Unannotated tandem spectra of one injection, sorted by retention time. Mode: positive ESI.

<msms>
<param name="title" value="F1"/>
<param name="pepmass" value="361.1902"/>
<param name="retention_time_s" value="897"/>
<mz>93.0695 329.1757 207.0994 301.1797 231.0999 330.1760 121.0654 91.0524 94.0740 189.0893 245.1206 217.0877 233.1135 359.1786 208.1079 205.0886 159.0785 232.1002</mz>
<intensity>100 91 45 30 27 20 18 18 18 17 17 17 12 12 12 12 12 12</intensity>
</msms>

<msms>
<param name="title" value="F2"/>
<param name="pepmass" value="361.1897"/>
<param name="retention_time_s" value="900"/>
<mz>233.1172 93.0705 219.1016 329.1775 245.1157 231.1009 201.0922 213.0889 311.1602 234.1234 207.1014 205.0898 220.1054 191.0724 301.1779 330.1756 217.0891 153.0938</mz>
<intensity>100 56 56 37 32 32 30 25 20 20 18 17 16 15 11 9 8 8</intensity>
</msms>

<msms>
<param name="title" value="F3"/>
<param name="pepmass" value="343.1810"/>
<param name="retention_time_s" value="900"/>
<mz>233.1180 201.0940 191.0677 213.0906 311.1622 219.1026 187.0788 245.1170 202.0898 234.1204 147.0826 205.0827 159.0430 173.0609 173.0980 214.0913 283.1721 214.1352</mz>
<intensity>100 96 60 46 44 34 23 22 22 21 21 21 20 19 17 17 17 15</intensity>
</msms>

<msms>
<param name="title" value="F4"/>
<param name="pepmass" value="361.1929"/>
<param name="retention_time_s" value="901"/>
<mz>233.1172 219.1010 201.0894 205.0849 213.0904 234.1206 245.1163 231.1042 311.1645 191.0732 329.1786 283.1656 220.1080 187.0726 93.0698 217.0878 177.0540 202.0937</mz>
<intensity>100 50 22 20 17 17 16 12 12 12 11 9 7 7 7 6 5 5</intensity>
</msms>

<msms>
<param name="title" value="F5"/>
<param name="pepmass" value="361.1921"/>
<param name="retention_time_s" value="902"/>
<mz>233.1162 219.1004 201.0905 213.0902 245.1171 205.0865 191.0700 234.1215 231.1009 311.1652 220.1044 329.1747 283.1698 187.0753 177.0528 203.0692 217.0854 259.1308</mz>
<intensity>100 44 21 17 16 15 13 11 11 8 8 7 7 6 5 4 4 4</intensity>
</msms>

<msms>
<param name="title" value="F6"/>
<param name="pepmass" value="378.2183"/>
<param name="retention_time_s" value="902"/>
<mz>233.1171 219.1022 245.1156 234.1186 311.1644 205.0859 283.2061 191.0706 231.1010 213.0914 220.1069 201.0933 283.1708 329.1739 109.0992 203.0708 246.1213 259.1324</mz>
<intensity>100 38 17 14 9 9 6 6 5 5 5 4 4 3 3 3 3 2</intensity>
</msms>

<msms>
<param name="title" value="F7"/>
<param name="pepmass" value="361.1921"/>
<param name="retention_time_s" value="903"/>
<mz>233.1174 219.1019 201.0902 245.1178 213.0906 205.0848 191.0697 234.1216 231.1022 220.1045 311.1633 217.0847 283.1688 177.0553 187.0782 329.1749 259.1283 203.0729</mz>
<intensity>100 50 27 19 16 16 13 12 11 8 8 7 6 6 6 5 5 4</intensity>
</msms>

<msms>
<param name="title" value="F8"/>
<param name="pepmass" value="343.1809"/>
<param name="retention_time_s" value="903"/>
<mz>233.1165 201.0924 213.0922 191.0695 311.1625 245.1167 187.0745 205.0871 219.1033 227.1078 234.1186 173.0608 147.0832 283.1734 185.0979 185.0584 231.1058 202.0995</mz>
<intensity>100 79 52 38 22 19 17 16 16 15 14 12 12 11 11 9 9 9</intensity>
</msms>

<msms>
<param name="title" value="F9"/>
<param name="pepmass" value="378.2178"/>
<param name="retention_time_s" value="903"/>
<mz>233.1163 219.1019 245.1167 234.1202 205.0884 311.1617 191.0692 213.0906 231.1029 220.1086 283.2003 201.0960 109.0996 283.1736 329.1845 246.1210 259.1420 312.1630</mz>
<intensity>100 31 16 14 10 9 8 8 6 5 4 4 3 3 3 3 3 2</intensity>
</msms>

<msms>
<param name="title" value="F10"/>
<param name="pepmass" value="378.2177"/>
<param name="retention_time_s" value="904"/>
<mz>233.1172 219.1017 205.0867 245.1182 234.1209 191.0683 311.1668 231.0966 220.1057 213.0909 201.0875 283.1712 246.1241 283.2029 109.0996 329.1722 217.0885 315.1921</mz>
<intensity>100 34 12 12 10 7 7 6 6 5 5 4 4 4 3 3 2 2</intensity>
</msms>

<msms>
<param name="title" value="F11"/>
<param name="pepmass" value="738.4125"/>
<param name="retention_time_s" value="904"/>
<mz>361.1991 343.1891 362.2025 344.1919 233.1170 378.2251 383.1796 381.1596 234.1187 363.2009 347.1988 379.2222 329.1749 315.2068 359.1885 345.1993 383.2282 330.1873</mz>
<intensity>100 74 24 21 19 12 6 6 4 4 3 3 3 3 3 2 2 2</intensity>
</msms>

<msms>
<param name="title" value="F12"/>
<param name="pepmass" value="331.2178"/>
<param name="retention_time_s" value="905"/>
<mz>175.1118 161.0964 173.0981 205.1232 160.0831 159.0783 176.1154 97.1011 121.0672 203.0663 147.0808 69.0672 187.1115 219.1019 135.0782 215.1361 189.1218 158.0777</mz>
<intensity>100 60 19 17 17 15 15 14 13 12 12 12 11 11 11 11 10 10</intensity>
</msms>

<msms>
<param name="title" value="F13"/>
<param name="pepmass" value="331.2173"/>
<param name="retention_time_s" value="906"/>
<mz>175.1108 161.0947 121.0660 176.1158 147.0799 173.0971 97.0983 201.1260 219.1010 69.0679 109.1007 189.1291 135.0825 203.0650 159.0805 187.1073 162.0981 187.0809</mz>
<intensity>100 42 20 17 16 14 13 11 11 11 11 11 10 10 8 7 7 7</intensity>
</msms>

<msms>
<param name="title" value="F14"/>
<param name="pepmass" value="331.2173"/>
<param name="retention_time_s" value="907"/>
<mz>175.1138 161.0970 97.1019 189.1273 173.1025 147.0803 162.1009 176.1143 215.1437 135.0797 201.1262 205.1218 136.0866 133.0627 121.0670 189.0886 109.1017 69.0686</mz>
<intensity>100 69 25 20 18 15 15 15 13 12 11 11 11 11 10 9 8 8</intensity>
</msms>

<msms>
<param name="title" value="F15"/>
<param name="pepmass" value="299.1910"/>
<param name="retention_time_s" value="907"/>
<mz>243.1389 225.1265 143.0851 187.0762 175.0744 201.0933 215.1078 157.0995 131.0847 173.0590 203.1125 69.0685 145.1043 226.1281 129.0710 189.0903 229.1196 161.0594</mz>
<intensity>100 83 81 60 55 50 35 35 33 31 28 27 26 21 20 17 16 16</intensity>
</msms>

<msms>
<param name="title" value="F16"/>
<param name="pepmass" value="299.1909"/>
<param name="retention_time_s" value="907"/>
<mz>243.1383 225.1275 143.0849 175.0765 187.0767 131.0862 117.0698 129.0691 201.0923 203.1053 157.0996 145.1019 189.0909 215.1098 69.0708 244.1403 199.1469 173.0600</mz>
<intensity>100 88 68 57 53 37 36 33 31 31 30 30 29 25 24 23 21 18</intensity>
</msms>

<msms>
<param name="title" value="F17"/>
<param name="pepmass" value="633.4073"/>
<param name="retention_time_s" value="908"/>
<mz>243.1390 299.1999 189.0906 175.0750 203.1052 187.0756 300.2049 244.1451 561.3735 579.3834 215.1125 229.1204 201.0939 204.1097 188.0779 217.1219 190.0948 176.0787</mz>
<intensity>100 92 82 79 55 54 21 17 16 12 10 9 9 8 8 7 7 7</intensity>
</msms>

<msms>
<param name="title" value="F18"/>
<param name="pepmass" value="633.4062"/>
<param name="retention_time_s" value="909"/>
<mz>299.2013 243.1381 189.0910 175.0756 187.0747 203.1057 300.2017 244.1431 561.3771 201.0879 176.0800 579.3837 229.1241 215.1058 190.0938 204.1075 188.0786 217.1199</mz>
<intensity>100 96 82 74 50 45 20 17 14 13 12 12 12 11 10 9 8 6</intensity>
</msms>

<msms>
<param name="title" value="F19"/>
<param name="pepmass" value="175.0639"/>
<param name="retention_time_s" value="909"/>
<mz>91.0548 129.0666 131.0838 128.0596 116.0618 157.0725 115.0554 92.0611 145.0666 65.0389 130.0796 132.0935 158.0685</mz>
<intensity>100 25 21 17 12 11 11 7 7 7 6 6 5</intensity>
</msms>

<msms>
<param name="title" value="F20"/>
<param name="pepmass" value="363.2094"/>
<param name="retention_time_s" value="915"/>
<mz>219.1021 205.0865 233.1152 187.0799 285.1873 220.1022 215.1089 329.1813 231.0996 206.0765 191.0698 188.0793 283.1718 201.1120 189.0869 234.1172 203.0641 218.0898</mz>
<intensity>100 29 16 14 12 10 6 5 5 5 5 5 5 4 4 4 4 4</intensity>
</msms>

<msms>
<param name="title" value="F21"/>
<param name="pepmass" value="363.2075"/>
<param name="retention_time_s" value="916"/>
<mz>219.1020 205.0857 187.0769 220.1047 233.1184 201.0919 285.1891 317.2022 206.0847 173.0586 188.0722 161.0847 329.1726 313.1854 191.0751 232.1004 261.1477 215.1031</mz>
<intensity>100 30 22 16 14 7 7 6 5 5 5 4 4 3 3 3 3 3</intensity>
</msms>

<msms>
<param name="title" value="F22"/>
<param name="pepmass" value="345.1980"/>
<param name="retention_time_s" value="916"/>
<mz>187.0755 219.1009 205.0888 173.0589 220.1040 191.0638 201.0928 285.1862 175.1160 233.1188 179.0675 146.0730 188.0786 206.0937 159.0798 203.0718 231.1011 121.0676</mz>
<intensity>100 74 23 17 17 13 12 11 11 9 9 8 8 8 7 7 6 5</intensity>
</msms>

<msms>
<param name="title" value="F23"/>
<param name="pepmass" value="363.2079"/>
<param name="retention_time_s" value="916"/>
<mz>219.1011 205.0856 187.0753 220.1031 233.1158 285.1858 206.0889 191.0708 313.1790 317.2112 261.1471 201.0927 234.1255 161.0968 215.1083 175.1100 247.1313 95.0826</mz>
<intensity>100 29 23 17 13 9 4 4 4 4 4 3 3 3 3 3 2 2</intensity>
</msms>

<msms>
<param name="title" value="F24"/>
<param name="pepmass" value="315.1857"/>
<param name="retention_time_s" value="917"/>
<mz>205.0846 187.0750 161.0963 159.0827 219.0986 259.1354 241.1241 215.1412 191.0717 206.0867 203.0736 245.1175 69.0676 173.0954 177.0499 133.0663 217.0837 109.0987</mz>
<intensity>100 48 48 37 32 32 31 30 26 17 17 17 15 14 13 13 11 11</intensity>
</msms>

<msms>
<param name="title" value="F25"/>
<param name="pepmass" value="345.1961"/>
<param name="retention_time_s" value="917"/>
<mz>219.1017 187.0764 205.0865 220.1065 188.0806 285.1823 233.1159 173.0594 191.0710 159.0768 201.0904 160.0886 206.0904 175.1148 133.0636 215.1083 229.1209 179.0751</mz>
<intensity>100 94 28 15 12 11 11 10 9 9 9 7 7 5 5 4 4 4</intensity>
</msms>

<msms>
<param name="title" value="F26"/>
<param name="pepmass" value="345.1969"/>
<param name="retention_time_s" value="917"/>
<mz>187.0754 219.1010 205.0844 220.1051 173.0583 285.1844 188.0820 201.0930 233.1173 159.0796 191.0705 179.0693 160.0893 175.1095 215.1104 147.0775 229.1223 165.0549</mz>
<intensity>100 97 26 15 13 11 10 9 9 8 8 7 6 5 5 5 4 3</intensity>
</msms>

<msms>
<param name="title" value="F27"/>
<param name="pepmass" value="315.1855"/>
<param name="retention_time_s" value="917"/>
<mz>205.0850 187.0758 161.0959 219.1014 191.0690 159.0811 259.1298 241.1223 215.1445 203.0680 69.0696 245.1165 285.1829 147.0785 173.0597 173.0972 109.0985 201.0912</mz>
<intensity>100 67 51 34 32 31 28 19 18 17 17 16 14 14 12 12 12 12</intensity>
</msms>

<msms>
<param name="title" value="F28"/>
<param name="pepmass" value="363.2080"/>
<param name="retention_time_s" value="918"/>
<mz>219.1013 205.0852 187.0752 220.1059 233.1160 285.1853 191.0716 313.1805 317.2106 188.0787 215.1067 261.1490 206.0915 175.1103</mz>
<intensity>100 29 23 13 8 8 4 4 4 4 3 2 2 2</intensity>
</msms>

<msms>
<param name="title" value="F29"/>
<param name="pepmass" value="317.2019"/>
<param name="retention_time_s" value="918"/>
<mz>187.0745 205.0854 219.1010 173.0558 315.1956 285.1826 161.0995 191.0697 188.0798 215.1431 201.0909 159.0810 229.1548 259.1352 175.1091 162.0972 206.0925 147.0837</mz>
<intensity>100 55 48 21 20 19 16 15 13 13 11 11 11 10 10 10 9 8</intensity>
</msms>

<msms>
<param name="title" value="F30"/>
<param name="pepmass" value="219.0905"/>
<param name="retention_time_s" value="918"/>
<mz>187.0755 145.0637 131.0848 159.0812 91.0558 160.0879 188.0765 144.0554 119.0822 141.0648 159.0446 103.0539 116.0603 133.0658 115.0552 129.0683 105.0657 158.0333</mz>
<intensity>100 39 28 27 27 21 16 14 11 10 10 8 7 7 7 6 6 6</intensity>
</msms>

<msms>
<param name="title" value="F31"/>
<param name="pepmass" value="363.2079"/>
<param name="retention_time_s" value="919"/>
<mz>219.1016 187.0759 205.0867 220.1042 233.1169 285.1861 191.0718 317.2099 313.1798 261.1472 206.0902 188.0792 173.0616 175.1114</mz>
<intensity>100 25 23 13 9 7 5 4 4 3 3 3 3 2</intensity>
</msms>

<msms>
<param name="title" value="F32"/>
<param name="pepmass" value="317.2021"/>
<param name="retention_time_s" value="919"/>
<mz>187.0761 219.1007 205.0880 188.0778 285.1847 173.0599 220.1070 206.0883 201.0909 159.0797 161.0985 191.0701 175.1129 286.1896 259.1263 160.0862 147.0787 233.1224</mz>
<intensity>100 51 46 26 20 19 16 12 12 12 10 9 8 7 7 7 5 5</intensity>
</msms>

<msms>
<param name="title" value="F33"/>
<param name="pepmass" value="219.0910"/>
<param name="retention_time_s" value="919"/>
<mz>187.0754 131.0856 159.0850 160.0864 145.0638 91.0540 144.0568 188.0762 128.0631 119.0851 141.0677 121.0636 116.0654 177.0884 133.0731 103.0570 105.0731 159.0420</mz>
<intensity>100 34 28 26 25 19 16 14 11 11 10 9 7 6 6 6 6 6</intensity>
</msms>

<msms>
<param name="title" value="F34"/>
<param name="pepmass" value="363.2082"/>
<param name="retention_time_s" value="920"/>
<mz>219.1017 187.0753 205.0853 220.1050 285.1834 233.1180 313.1789 317.2094 191.0711 206.0892 261.1475 188.0773 215.1076</mz>
<intensity>100 25 24 14 9 9 5 4 4 4 3 3 3</intensity>
</msms>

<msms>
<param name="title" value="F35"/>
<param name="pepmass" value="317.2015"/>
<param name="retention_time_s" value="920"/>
<mz>187.0755 219.1021 205.0834 173.0598 285.1865 159.0813 161.0980 188.0796 201.0890 191.0697 175.1130 233.1183 286.1913 245.1166 206.0972 147.1082 220.1079 133.0652</mz>
<intensity>100 60 32 20 18 11 11 10 9 8 8 6 6 6 5 5 5 5</intensity>
</msms>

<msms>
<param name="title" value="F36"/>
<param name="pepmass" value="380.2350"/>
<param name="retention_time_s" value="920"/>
<mz>219.1017 205.0855 317.2100 220.1055 313.1783 187.0753 233.1180 285.1898 261.1485 206.0907 318.2101 331.1907 191.0716 314.1861 215.1060 257.1830 135.0796 295.1696</mz>
<intensity>100 18 13 12 10 8 8 7 4 3 3 3 3 3 3 2 2 2</intensity>
</msms>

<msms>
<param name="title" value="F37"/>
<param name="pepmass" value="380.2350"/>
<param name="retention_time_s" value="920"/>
<mz>219.1011 205.0864 220.1033 317.2086 313.1791 187.0742 233.1151 285.1837 261.1513 318.2115 206.0867 135.0798 331.1878 175.1134 191.0712 314.1858</mz>
<intensity>100 20 14 12 10 8 7 7 4 3 3 3 3 2 2 2</intensity>
</msms>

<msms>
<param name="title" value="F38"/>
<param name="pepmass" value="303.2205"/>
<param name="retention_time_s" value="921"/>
<mz>135.0798 121.0637 91.0534 136.0822 117.0687 229.1659 159.0825 161.1007 107.0836 97.0619 149.0912 175.1184 79.0522 69.0675 81.0738 109.1043 177.1608 177.0495</mz>
<intensity>100 45 17 11 10 9 9 8 8 8 7 7 6 6 6 6 6 5</intensity>
</msms>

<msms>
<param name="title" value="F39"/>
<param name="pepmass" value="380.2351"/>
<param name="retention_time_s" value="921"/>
<mz>219.1014 205.0851 220.1031 317.2101 313.1790 187.0736 285.1823 233.1177 135.0821 318.2111 314.1830 161.0954 261.1534 81.0691 286.1879 331.1866 175.1154 206.0873</mz>
<intensity>100 19 16 15 10 10 9 8 5 3 3 3 3 3 3 2 2 2</intensity>
</msms>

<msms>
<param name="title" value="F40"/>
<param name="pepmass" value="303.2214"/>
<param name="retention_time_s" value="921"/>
<mz>135.0803 121.0643 161.0950 175.1060 149.0932 136.0868 81.0681 109.1007 123.1197 177.1618 173.0957 93.0658 95.0874 107.0858 191.0701 69.0692 91.0533 115.0503</mz>
<intensity>100 50 23 20 13 9 9 8 6 6 6 6 5 5 5 4 4 4</intensity>
</msms>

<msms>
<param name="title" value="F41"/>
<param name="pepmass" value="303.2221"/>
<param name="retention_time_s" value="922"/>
<mz>135.0809 121.0657 136.0820 161.0943 175.1138 81.0703 93.0700 149.0962 95.0851 122.0657 97.0610 91.0553 177.1783 107.0852 189.1245 229.1190 67.0553 97.0810</mz>
<intensity>100 61 21 17 13 11 8 8 7 6 5 5 5 5 5 5 5 5</intensity>
</msms>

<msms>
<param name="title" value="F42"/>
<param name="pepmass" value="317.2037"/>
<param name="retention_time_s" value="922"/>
<mz>187.0750 219.1006 205.0884 285.1841 173.0585 188.0809 201.0941 220.1066 159.0831 161.0963 189.0908 105.0670 175.0729 229.1308 233.1230 119.0846 191.0755 227.1049</mz>
<intensity>100 60 41 28 19 17 14 13 12 12 10 8 7 7 7 7 7 7</intensity>
</msms>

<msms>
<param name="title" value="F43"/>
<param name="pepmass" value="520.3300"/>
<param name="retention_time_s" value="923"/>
<mz>184.0715 104.1089 520.3333 185.0796 105.1104 337.2785 502.3139 486.3484 258.1194</mz>
<intensity>100 48 47 6 5 4 4 3 3</intensity>
</msms>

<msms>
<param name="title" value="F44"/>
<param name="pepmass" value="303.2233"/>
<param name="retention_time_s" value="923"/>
<mz>135.0802 121.0656 175.1071 136.0870 161.0993 81.0709 145.0959 91.0529 189.1225 95.0851 111.0823 97.0663 175.1424 107.0885 187.1040 97.0997 162.1010 149.0947</mz>
<intensity>100 46 20 9 7 7 7 7 6 6 5 4 4 4 4 4 4 4</intensity>
</msms>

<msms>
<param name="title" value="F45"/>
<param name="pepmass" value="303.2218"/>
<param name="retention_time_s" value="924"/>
<mz>135.0807 121.0640 145.1025 161.0950 117.0708 175.1104 136.0828 97.1009 91.0542 189.0891 107.0851 146.1045 95.0909 171.0778 81.0722 177.1595 69.0684 109.0983</mz>
<intensity>100 47 15 13 12 12 9 8 7 7 6 6 5 5 4 4 4 4</intensity>
</msms>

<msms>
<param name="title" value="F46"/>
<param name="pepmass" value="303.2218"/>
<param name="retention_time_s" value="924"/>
<mz>135.0808 121.0648 145.1008 175.1100 136.0853 189.0899 117.0695 161.0990 131.0855 107.0841 81.0692 146.1064 173.1012 105.0676 149.0959 190.0913 97.1013 115.0567</mz>
<intensity>100 41 19 13 12 11 11 10 8 8 7 7 6 5 5 4 4 4</intensity>
</msms>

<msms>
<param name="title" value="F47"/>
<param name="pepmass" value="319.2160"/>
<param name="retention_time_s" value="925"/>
<mz>189.0896 145.0997 190.0945 175.0741 203.1109 187.0729 146.1064 173.0956 131.0876 117.0728 91.0532 171.0774 205.0824 161.0596 219.1006 187.1047 129.0892 285.1888</mz>
<intensity>100 61 15 13 10 9 9 8 8 7 6 6 4 4 4 4 3 3</intensity>
</msms>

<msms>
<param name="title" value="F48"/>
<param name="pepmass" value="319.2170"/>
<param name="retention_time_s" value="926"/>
<mz>189.0912 145.1015 175.0738 190.0927 203.1050 117.0705 131.0862 171.0808 173.0966 161.0616 146.1040 143.0877 105.0693 159.0762 189.1803 149.0586 176.0776 204.1082</mz>
<intensity>100 71 23 16 12 10 10 7 6 5 5 5 4 4 4 3 3 3</intensity>
</msms>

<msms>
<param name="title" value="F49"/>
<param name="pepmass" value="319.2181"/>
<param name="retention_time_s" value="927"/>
<mz>189.0906 145.1016 175.0738 190.0974 117.0701 203.1082 161.0636 131.0867 173.0961 171.0842 146.1034 105.0695 91.0558 132.0867 176.0808 143.0810 159.1138 129.0684</mz>
<intensity>100 61 20 14 12 11 8 7 7 6 6 5 3 3 3 3 3 3</intensity>
</msms>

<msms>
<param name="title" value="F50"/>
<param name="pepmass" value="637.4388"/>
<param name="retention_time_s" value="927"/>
<mz>301.2163 319.2248 189.0913 302.2166 320.2286 203.1033 190.0963 175.0748 317.2202 303.2213</mz>
<intensity>100 52 50 24 10 6 4 3 3 2</intensity>
</msms>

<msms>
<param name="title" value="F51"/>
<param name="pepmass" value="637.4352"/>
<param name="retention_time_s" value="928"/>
<mz>301.2159 189.0899 319.2261 302.2176 320.2338 203.1059 190.0965 145.1022 175.0761 317.2078</mz>
<intensity>100 51 37 30 10 10 8 3 2 2</intensity>
</msms>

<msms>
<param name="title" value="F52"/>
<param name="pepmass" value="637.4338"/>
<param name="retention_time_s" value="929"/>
<mz>301.2154 189.0901 319.2251 302.2172 320.2265 203.1063 190.0993 175.0736 145.1014 257.2230 352.0286 174.1110</mz>
<intensity>100 53 38 24 11 5 5 3 2 2 2 2</intensity>
</msms>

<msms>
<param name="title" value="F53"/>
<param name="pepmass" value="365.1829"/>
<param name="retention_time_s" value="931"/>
<mz>219.0655 237.0754 220.0701 69.0694 187.0775 205.0814 238.0837 329.1739 191.0659 205.1124 121.0983 233.1121</mz>
<intensity>100 24 23 14 11 9 7 5 5 5 5 4</intensity>
</msms>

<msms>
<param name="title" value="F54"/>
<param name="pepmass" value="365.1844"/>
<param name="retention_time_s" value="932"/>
<mz>219.0654 237.0770 220.0643 205.0810 69.0687 220.1023 187.0818 221.0755 231.1038 233.1084 107.0740 121.0667 256.9529 323.1509 135.0722</mz>
<intensity>100 21 19 9 8 6 5 4 3 3 3 3 3 2 2</intensity>
</msms>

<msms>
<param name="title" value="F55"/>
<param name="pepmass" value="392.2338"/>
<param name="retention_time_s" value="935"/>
<mz>259.1346 205.0864 191.0715 376.2609 215.1404 219.1014 203.0697 245.1159 217.0819 231.1005 241.1210 260.1358 315.1960 161.0965 159.0814 192.0719 377.2592 187.0719</mz>
<intensity>100 86 60 42 30 30 29 28 22 20 17 15 15 12 11 11 9 9</intensity>
</msms>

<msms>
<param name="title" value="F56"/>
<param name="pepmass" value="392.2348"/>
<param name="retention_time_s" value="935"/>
<mz>259.1301 205.0839 191.0706 215.1462 260.1391 219.1004 203.0688 206.0900 245.1173 231.1067 376.2899 159.0812 315.1961 241.1265 187.0763 69.0712 160.0881 192.0718</mz>
<intensity>100 86 36 34 25 24 18 15 14 13 12 12 11 10 9 9 7 7</intensity>
</msms>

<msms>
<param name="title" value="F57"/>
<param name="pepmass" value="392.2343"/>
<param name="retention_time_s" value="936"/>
<mz>205.0863 259.1309 191.0712 219.1026 260.1328 376.2590 231.1036 203.0732 215.1438 206.0925 315.1897 241.1247 159.0817 161.0968 245.1195 69.0697 217.0948 269.1829</mz>
<intensity>100 98 45 27 25 22 21 19 19 19 17 16 15 13 12 10 10 9</intensity>
</msms>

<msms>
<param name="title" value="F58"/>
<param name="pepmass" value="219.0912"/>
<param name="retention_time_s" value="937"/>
<mz>133.0630 105.0690 159.0439 201.0926 107.0486 117.0650 145.0660 151.0381 134.0694 146.0733 177.0563 142.0773 91.0546 158.0693 173.0955 175.1256 129.0661 147.0768</mz>
<intensity>100 57 30 22 18 17 15 14 14 13 12 12 11 10 9 9 8 8</intensity>
</msms>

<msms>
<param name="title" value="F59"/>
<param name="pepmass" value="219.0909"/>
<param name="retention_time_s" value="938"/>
<mz>133.0652 105.0709 159.0434 201.0923 134.0685 173.0929 142.0743 107.0495 160.0903 115.0544 151.0377 103.0526 177.0523 117.0693 145.0674 131.0530 146.0741 147.0794</mz>
<intensity>100 51 35 27 18 17 17 14 14 14 14 13 11 11 11 10 10 10</intensity>
</msms>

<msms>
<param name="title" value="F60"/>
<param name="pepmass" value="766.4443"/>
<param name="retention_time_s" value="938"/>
<mz>315.1946 316.1995 259.1328 205.0852 375.2154 219.1017 191.0701 392.2367 317.1964</mz>
<intensity>100 20 11 9 7 5 5 3 3</intensity>
</msms>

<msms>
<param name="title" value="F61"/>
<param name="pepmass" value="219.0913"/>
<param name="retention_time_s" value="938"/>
<mz>133.0642 105.0703 201.0907 145.0663 107.0462 159.0475 91.0546 177.0545 147.0819 160.0830 146.0750 115.0525 172.0461 186.0674 173.0949 123.0593 129.0696 158.1041</mz>
<intensity>100 57 29 27 21 20 20 19 17 15 13 12 12 10 10 9 9 9</intensity>
</msms>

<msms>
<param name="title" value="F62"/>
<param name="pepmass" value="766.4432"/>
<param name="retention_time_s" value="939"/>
<mz>315.1950 316.2009 259.1346 205.0859 375.2177 219.1019 191.0686 392.2455 376.2149 260.1338 203.0739</mz>
<intensity>100 19 12 11 8 6 5 3 3 3 2</intensity>
</msms>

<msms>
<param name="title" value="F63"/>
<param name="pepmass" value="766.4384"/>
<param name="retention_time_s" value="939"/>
<mz>315.1950 316.1986 205.0850 259.1331 375.2175 191.0704 219.1008 392.2441 260.1334 376.2153</mz>
<intensity>100 19 10 10 9 7 4 3 2 2</intensity>
</msms>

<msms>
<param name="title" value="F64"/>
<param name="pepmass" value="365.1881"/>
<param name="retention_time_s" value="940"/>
<mz>219.0635 237.0740 220.0713 69.0667 205.0463 238.0744 187.0765 329.1692 219.1490 111.1185</mz>
<intensity>100 20 12 9 4 3 3 3 2 2</intensity>
</msms>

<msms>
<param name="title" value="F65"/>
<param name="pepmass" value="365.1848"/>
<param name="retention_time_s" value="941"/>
<mz>219.0651 237.0779 69.0683 220.0711 193.0880 221.0688 80.0564</mz>
<intensity>100 23 13 8 4 3 2</intensity>
</msms>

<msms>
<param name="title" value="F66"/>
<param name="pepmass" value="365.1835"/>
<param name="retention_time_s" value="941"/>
<mz>219.0647 237.0736 220.0655 69.0711 238.0843 173.1280 179.0483 205.0929 221.0788 70.0730 289.1500 207.0979 329.1720</mz>
<intensity>100 29 14 7 5 4 3 3 3 2 2 2 2</intensity>
</msms>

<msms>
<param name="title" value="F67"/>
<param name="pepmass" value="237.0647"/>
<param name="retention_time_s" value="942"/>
<mz>219.0647 220.0690 145.0625 115.0558 121.0595 123.0794 151.0841 165.0244 95.0880 173.0613 105.0733 176.0513 192.0537</mz>
<intensity>100 20 14 9 7 7 6 6 6 6 5 5 5</intensity>
</msms>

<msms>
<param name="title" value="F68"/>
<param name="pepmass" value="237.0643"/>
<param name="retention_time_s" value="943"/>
<mz>219.0668 220.0692 121.0626 117.0661 79.0538 95.0856 151.0791</mz>
<intensity>100 12 11 8 5 5 5</intensity>
</msms>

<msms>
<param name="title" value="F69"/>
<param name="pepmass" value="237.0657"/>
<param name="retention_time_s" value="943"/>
<mz>219.0649 145.0626 220.0740 173.0645 121.0632 151.0797 171.0475 105.0665 220.1243 222.0730 69.0006</mz>
<intensity>100 14 11 8 6 6 6 5 5 5 5</intensity>
</msms>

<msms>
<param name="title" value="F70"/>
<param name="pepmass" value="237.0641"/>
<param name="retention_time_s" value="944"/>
<mz>219.0647 219.1123 220.0720 173.0627 190.0261 220.1115 149.0231 150.9923 192.0968 115.0514 145.0650</mz>
<intensity>100 18 16 11 7 7 6 6 6 5 5</intensity>
</msms>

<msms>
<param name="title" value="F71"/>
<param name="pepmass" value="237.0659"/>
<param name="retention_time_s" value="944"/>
<mz>219.0648 220.0632 145.0649 173.0582 121.0667 123.0822 204.1093 133.0641</mz>
<intensity>100 14 12 9 7 5 4 4</intensity>
</msms>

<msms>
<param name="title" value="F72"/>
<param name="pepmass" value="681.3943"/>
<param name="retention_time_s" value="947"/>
<mz>297.1882 259.1327 331.1927 313.1787 315.1955 298.1940 260.1425 205.0828 316.1991 241.1221 269.1922 645.3798 299.1821 285.1890 273.1463 314.1825 349.2023 191.0728</mz>
<intensity>100 74 46 42 40 25 21 17 17 15 12 12 11 11 11 9 9 8</intensity>
</msms>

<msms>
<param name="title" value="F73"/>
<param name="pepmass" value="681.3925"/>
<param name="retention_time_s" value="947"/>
<mz>297.1847 259.1315 315.1942 313.1776 298.1828 331.1934 260.1391 273.1494 269.1946 316.1950 271.2073 314.1814 349.2047 645.3792 241.1241 646.3765 285.1861 627.3580</mz>
<intensity>100 73 65 44 27 24 19 16 14 13 12 11 9 9 8 8 8 7</intensity>
</msms>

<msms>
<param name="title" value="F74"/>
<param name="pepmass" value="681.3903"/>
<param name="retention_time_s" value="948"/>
<mz>297.1848 259.1327 315.1971 313.1798 331.1894 298.1860 205.0843 260.1333 316.1981 273.1509 349.2025 271.1290 332.1960 314.1838 191.0708 285.1927 241.1179 161.0991</mz>
<intensity>100 57 39 38 35 29 23 17 13 9 8 8 8 8 8 8 7 7</intensity>
</msms>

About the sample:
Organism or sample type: Eremophila denticulata
Instrument: micrOTOF-Q II
Sample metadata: phylogenetic clade: h14; setting: southwestern temperate; material: leaf extract
Dataset: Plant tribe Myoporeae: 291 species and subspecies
